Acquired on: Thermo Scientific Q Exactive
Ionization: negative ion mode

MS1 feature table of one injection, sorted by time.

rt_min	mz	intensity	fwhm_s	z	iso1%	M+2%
8.91	259.073	2.0e5	9	1	13	-
8.91	250.068	1.6e5	7	-	-	-
8.92	216.099	6.1e5	7	1	10	-
8.92	221.066	2.2e5	8	-	-	-
8.92	306.040	1.6e5	7	1	19	-
8.92	122.022	1.3e5	42	-	-	-
8.94	135.030	3.3e5	5	-	-	-
8.94	99.926	1.2e5	14	-	-	-
8.94	165.019	3.4e5	8	-	-	-
8.94	235.953	1.5e5	15	-	-	-
8.94	91.030	1.1e5	4	-	-	-
8.95	165.040	1.7e5	10	-	-	-
8.95	130.039	4.6e5	2	-	-	-
8.96	76.970	1.8e5	46	-	-	-
8.96	172.958	1.7e5	48	-	-	-
8.96	95.980	1.7e5	39	-	-	-
8.96	194.906	1.3e5	10	-	-	-
8.96	96.977	1.2e5	41	-	-	-
8.98	116.929	7.4e5	12	-	-	-
8.99	136.892	4.7e5	11	1	15	-
8.99	135.895	1.9e5	10	-	-	-
8.99	141.070	1.3e5	11	-	-	-
9.00	130.041	5.8e5	2	-	-	-
9.01	130.136	5.9e5	3	-	-	-
9.03	132.057	1.1e5	5	-	-	-
9.05	83.025	3.1e5	8	-	-	-
9.05	91.030	1.1e5	6	-	-	-
9.06	357.109	1.8e5	13	1	24	-
9.07	242.078	4.6e5	21	-	-	-
9.07	141.070	1.5e5	11	-	-	-
9.09	101.024	4.1e5	4	-	-	-
9.09	92.928	1.1e5	39	-	-	-
9.09	72.009	2.4e5	2	-	-	-
9.10	161.108	3.7e5	264	-	-	-
9.13	302.099	1.1e5	22	-	-	-
9.13	96.970	4.9e5	4	-	-	-
9.13	71.013	1.8e5	2	-	-	-
9.13	121.944	1.2e5	51	-	-	-
9.14	135.971	3.1e5	82	-	-	-
9.14	119.947	2.9e5	60	-	-	-
9.14	170.080	3.4e5	29	-	-	-
9.14	122.033	2.1e5	569	-	-	-
9.14	180.926	1.4e5	53	-	-	-
9.15	87.009	4.3e5	28	-	-	-
9.15	226.075	3.3e5	23	-	-	-
9.15	261.182	1.4e5	14	-	-	-
9.15	98.949	1.3e5	92	-	-	-
9.16	126.905	4.0e5	14	-	-	-
9.16	132.094	2.3e5	50	-	-	-
9.16	86.025	2.0e5	41	-	-	-
9.16	283.164	1.8e5	16	-	-	-
9.16	121.031	1.8e5	30	-	-	-
9.16	188.046	1.1e5	20	-	-	-
9.17	96.970	4.5e5	3	-	-	-
9.17	87.009	4.3e5	89	-	-	-
9.19	214.069	1.9e5	28	-	-	-
9.19	190.108	1.7e5	23	-	-	-
9.19	114.020	1.4e5	361	-	-	-
9.20	83.025	3.7e5	6	-	-	-
9.20	91.030	1.4e5	5	-	-	-
9.21	96.970	4.7e5	2	-	-	-
9.21	138.020	4.5e5	37	-	-	-
9.21	228.064	1.1e5	25	-	-	-
9.21	101.024	3.9e5	1	-	-	-
9.21	213.093	1.3e5	32	-	-	-
9.22	179.038	7.1e5	39	-	-	-
9.22	131.084	4.6e5	50	1	9	-
9.22	176.984	1.5e5	55	-	-	-
9.24	130.133	2.6e5	1	-	-	-
9.24	103.040	2.5e5	5	-	-	-
9.24	106.041	5.8e5	1	-	-	-
9.26	96.970	4.5e5	5	-	-	-
9.26	101.024	4.1e5	5	-	-	-
9.26	103.040	2.6e5	148	-	-	-
9.26	306.049	1.7e5	55	-	-	-
9.26	106.041	7.5e5	4	-	-	-
9.26	83.025	3.6e5	9	-	-	-
9.28	71.013	1.8e5	14	-	-	-
9.29	72.009	2.6e5	3	-	-	-
9.29	525.664	1.6e5	17	1	30	-
9.29	514.672	1.1e5	19	-	-	-
9.30	225.911	1.2e5	55	-	-	-
9.32	101.024	4.1e5	3	-	-	-
9.33	117.004	1.1e5	14	-	-	-
9.34	130.040	8.4e5	7	1	6	-
9.34	96.970	4.4e5	18	-	-	-
9.36	140.964	1.3e5	3	-	-	-
9.38	141.070	1.5e5	8	-	-	-
9.38	106.041	4.4e5	3	-	-	-
9.40	141.071	1.5e5	2	-	-	-
9.40	130.134	7.4e5	2	-	-	-
9.41	130.039	7.1e5	2	-	-	-
9.43	130.040	6.8e5	2	-	-	-
9.45	106.041	6.8e5	2	-	-	-
9.45	72.009	2.5e5	13	-	-	-
9.45	141.070	1.6e5	10	-	-	-
9.48	130.039	6.9e5	3	-	-	-
9.48	140.963	1.5e5	2	-	-	-
9.50	188.939	1.4e5	56	-	-	-
9.50	140.964	1.3e5	3	-	-	-
9.50	501.665	1.1e5	15	2	37	-
9.51	101.981	1.9e5	47	-	-	-
9.52	130.135	7.0e5	8	-	-	-
9.53	106.041	5.1e5	1	1	5	-
9.55	101.024	4.1e5	15	-	-	-
9.56	71.013	1.7e5	10	-	-	-
9.57	106.041	4.3e5	3	-	-	-
9.57	282.084	3.1e5	22	-	-	-
9.57	130.040	7.4e5	4	-	-	-
9.57	140.963	1.6e5	1	-	-	-
9.58	181.009	2.9e5	134	-	-	-
9.58	162.960	1.9e5	58	-	-	-
9.59	130.041	5.0e5	3	-	-	-
9.61	204.970	1.3e5	53	-	-	-
9.63	121.031	1.6e5	18	-	-	-
9.64	130.038	6.6e5	4	-	-	-
9.64	130.040	8.6e5	7	-	-	-
9.66	106.041	5.0e5	5	-	-	-
9.66	131.071	1.2e5	191	-	-	-
9.66	101.024	4.0e5	3	-	-	-
9.67	118.005	3.7e5	333	-	-	-
9.68	272.099	1.4e5	55	-	-	-
9.68	141.071	1.6e5	9	-	-	-
9.70	96.970	3.8e5	7	-	-	-
9.71	130.038	1.9e5	2	-	-	-
9.71	128.072	1.1e5	50	-	-	-
9.72	101.024	4.2e5	6	-	-	-
9.72	252.930	1.3e5	46	-	-	-
9.72	71.013	2.0e5	4	-	-	-
9.75	106.041	3.2e5	3	-	-	-
9.76	130.135	8.3e5	9	-	-	-
9.76	228.931	1.1e5	50	-	-	-
9.76	141.072	1.7e5	8	-	-	-
9.78	129.056	3.5e5	267	-	-	-
9.78	130.135	6.1e5	10	-	-	-
9.79	101.981	1.8e5	47	-	-	-
9.81	141.070	1.8e5	3	-	-	-
9.82	207.945	1.8e5	49	-	-	-
9.83	124.984	2.0e5	63	-	-	-
9.83	221.067	1.1e5	1	-	-	-
9.84	123.902	1.1e5	83	-	-	-
9.84	130.040	5.3e5	3	1	7	-
9.87	106.041	6.1e5	2	1	5	-
9.87	130.039	5.1e5	8	-	-	-
9.87	143.991	1.6e5	76	-	-	-
9.88	119.017	8.3e5	19	-	-	-
9.88	123.989	5.8e5	155	-	-	-
9.88	179.038	5.7e5	20	-	-	-
9.90	283.078	1.3e5	27	-	-	-
9.90	130.135	3.9e5	4	-	-	-
9.92	140.964	1.8e5	6	-	-	-
9.94	141.071	1.9e5	6	-	-	-
9.96	130.040	3.0e5	10	-	-	-
9.97	130.039	2.4e5	2	-	-	-
9.99	149.047	3.1e5	28	-	-	-
10.00	130.135	2.6e5	4	-	-	-
10.02	150.039	2.4e5	29	-	-	-
10.02	230.047	1.9e5	24	-	-	-
10.08	236.971	1.4e5	42	-	-	-
10.11	141.071	1.9e5	2	-	-	-
10.13	101.024	4.2e5	46	-	-	-
10.13	140.963	2.0e5	5	-	-	-
10.14	119.017	6.5e5	2	-	-	-
10.15	130.135	1.3e5	5	-	-	-
10.17	87.020	1.5e5	29	-	-	-
10.17	92.975	4.8e5	202	-	-	-
10.17	145.971	1.3e5	60	-	-	-
10.18	141.071	2.0e5	4	-	-	-
10.20	119.017	6.8e5	3	-	-	-
10.20	146.046	2.2e5	18	-	-	-
10.21	178.072	3.5e5	25	1	9	-
10.22	140.964	2.0e5	4	-	-	-
10.24	234.976	3.7e5	45	1	7	-
10.24	141.070	2.0e5	4	-	-	-
10.24	102.056	2.4e5	26	-	-	-
10.24	179.067	1.8e5	24	-	-	-
10.24	162.077	1.1e5	37	-	-	-
10.25	177.096	5.4e5	23	-	-	-
10.26	283.028	1.2e5	28	-	-	-
10.27	71.013	1.9e5	57	-	-	-
10.29	94.972	1.9e5	197	-	-	-
10.30	179.038	4.9e5	3	-	-	-
10.31	203.023	6.0e5	41	-	-	-
10.31	202.026	4.6e5	40	-	-	-
10.33	115.004	2.8e5	7	-	-	-
10.36	179.038	4.5e5	7	-	-	-
10.36	141.070	2.0e5	3	-	-	-
10.37	140.965	1.7e5	2	-	-	-
10.42	174.992	3.0e5	41	1	6	-
10.43	199.038	2.8e5	8	-	-	-
10.43	527.134	2.6e5	9	-	-	-
10.43	144.030	1.4e5	29	-	-	-
10.43	360.071	7.7e5	6	1	11	-
10.43	515.102	1.2e5	6	1	24	-
10.44	322.069	1.6e5	6	-	-	-
10.44	159.015	3.6e5	32	-	-	-
10.45	129.019	1.4e5	8	-	-	-
10.46	259.073	1.9e5	6	-	-	-
10.46	132.982	1.3e5	9	-	-	-
10.47	117.004	1.3e5	45	-	-	-
